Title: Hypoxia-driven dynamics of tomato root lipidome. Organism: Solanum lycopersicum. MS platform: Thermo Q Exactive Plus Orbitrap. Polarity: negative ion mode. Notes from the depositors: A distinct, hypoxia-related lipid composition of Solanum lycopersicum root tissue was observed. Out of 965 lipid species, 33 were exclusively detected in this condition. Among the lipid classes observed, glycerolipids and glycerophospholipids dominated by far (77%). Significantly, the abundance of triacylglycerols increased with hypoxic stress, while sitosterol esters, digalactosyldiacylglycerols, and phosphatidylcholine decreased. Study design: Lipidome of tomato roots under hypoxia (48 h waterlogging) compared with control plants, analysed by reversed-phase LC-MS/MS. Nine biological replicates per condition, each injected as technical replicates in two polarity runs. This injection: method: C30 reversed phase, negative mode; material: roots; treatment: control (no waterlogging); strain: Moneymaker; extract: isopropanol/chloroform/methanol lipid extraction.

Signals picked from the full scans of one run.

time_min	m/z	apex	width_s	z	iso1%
23.66	115.9227	8.3e4	13	-	-
23.67	134.8934	5.1e5	10	-	-
23.67	142.9278	4.4e5	10	-	-
23.67	117.9177	3.6e5	5	-	-
23.67	101.9323	3.3e5	11	-	-
23.67	100.9245	3.1e5	4	-	-
23.67	118.9255	2.2e5	28	-	-
23.67	136.8904	1.8e5	28	-	-
23.67	117.9236	1.0e5	29	-	-
23.67	148.9177	1.0e5	81	-	-
23.67	333.8560	9.4e4	12	-	-
23.67	102.9305	9.4e4	14	-	-
23.67	115.9151	8.8e4	11	-	-
23.67	158.9088	8.7e4	8	-	-
23.67	158.9897	7.5e4	10	-	-
23.67	926.6859	6.7e4	6	1	53
23.69	130.9277	2.4e5	5	-	-
23.69	248.9602	1.8e5	8	-	-
23.69	271.0160	9.9e4	10	-	-
23.69	294.9502	9.1e4	10	1	14
23.69	115.9590	7.7e4	6	-	-
23.69	159.0380	7.5e4	7	-	-
23.69	299.9190	6.6e4	10	-	-
23.69	317.0058	6.5e4	10	-	-
23.71	113.0223	1.4e5	6	-	-
23.71	845.6514	7.4e4	7	1	68
23.72	997.7474	8.6e4	8	1	56
23.74	112.9801	1.3e5	7	-	-
23.74	112.9460	1.1e5	2	-	-
23.74	852.6390	1.1e5	6	1	61
23.77	738.6621	2.7e5	9	-	-
23.79	113.9875	3.3e5	3	-	-
23.79	739.6654	1.3e5	9	-	-
23.81	871.6668	5.1e5	7	1	57
23.82	113.0237	1.0e5	2	-	-
23.86	113.0235	1.4e5	3	-	-
23.89	113.9248	2.7e5	4	-	-
23.91	828.6490	2.6e5	8	1	59
23.92	134.9204	9.0e4	5	-	-
23.95	613.5565	2.2e5	11	1	45
23.95	294.9502	1.3e5	24	-	-
23.97	248.9602	2.5e5	20	1	5
23.97	130.9277	2.3e5	7	-	-
23.97	942.7168	2.1e5	12	1	68
23.97	112.9800	1.9e5	20	-	-
23.97	158.9672	9.2e4	16	-	-
23.97	197.9624	8.9e4	22	-	-
23.97	158.9896	8.8e4	12	-	-
24.00	221.8783	9.2e4	24	-	-
24.00	158.9088	6.7e4	10	-	-
24.01	117.9177	3.3e5	8	-	-
24.01	145.0494	2.0e5	682	-	-
24.01	303.8984	9.0e4	19	-	-
24.03	131.9144	1.9e5	15	1	13
24.03	112.9462	1.5e5	4	-	-
24.04	134.8933	5.3e5	6	-	-
24.04	113.0227	1.9e5	2	-	-
24.04	134.9205	1.3e5	5	-	-
24.04	257.9084	7.2e4	20	-	-
24.04	159.0390	6.9e4	11	-	-
24.04	219.8781	1.4e5	24	-	-
24.04	330.8569	1.1e5	23	-	-
24.04	280.8982	1.1e5	18	-	-
24.04	342.8549	1.0e5	26	-	-
24.04	115.9149	9.1e4	13	-	-
24.04	115.9591	8.7e4	11	1	16
24.04	122.0234	8.1e4	20	-	-
24.04	227.9814	7.5e4	20	-	-
24.04	187.8880	7.2e4	23	-	-
24.06	200.8581	5.3e5	22	-	-
24.06	118.9227	4.7e5	3	-	-
24.06	213.9101	3.9e5	22	1	14
24.06	100.9245	3.3e5	19	-	-
24.06	259.9006	2.8e5	23	-	-
24.06	228.9054	2.8e5	42	-	-
24.06	146.9206	2.6e5	18	-	-
24.06	112.9451	1.9e5	4	-	-
24.06	160.9782	1.6e5	25	-	-
24.06	334.8546	1.4e5	20	-	-
24.06	333.8559	1.3e5	23	-	-
24.06	115.9235	9.9e4	24	-	-
24.06	290.8657	7.0e4	22	-	-
24.07	133.9223	5.1e5	16	1	12
24.07	130.9277	2.5e5	6	-	-
24.07	220.8769	1.7e5	24	-	-
24.07	199.8503	1.2e5	19	-	-
24.07	190.8875	9.2e4	24	-	-
24.07	224.8798	9.1e4	24	-	-
24.07	332.8549	7.5e4	21	-	-
24.07	159.8928	7.1e4	19	-	-
24.07	144.9161	6.9e4	11	-	-
24.07	115.9405	6.5e4	20	-	-
24.09	142.9279	4.8e5	9	-	-
24.09	222.8777	2.5e5	23	-	-
24.09	201.8583	1.2e5	23	-	-
24.09	101.9227	1.0e5	23	-	-
24.09	218.8774	9.9e4	23	-	-
24.09	115.8787	9.2e4	12	-	-
24.09	118.9314	8.7e4	19	-	-
24.09	158.9091	8.6e4	13	-	-
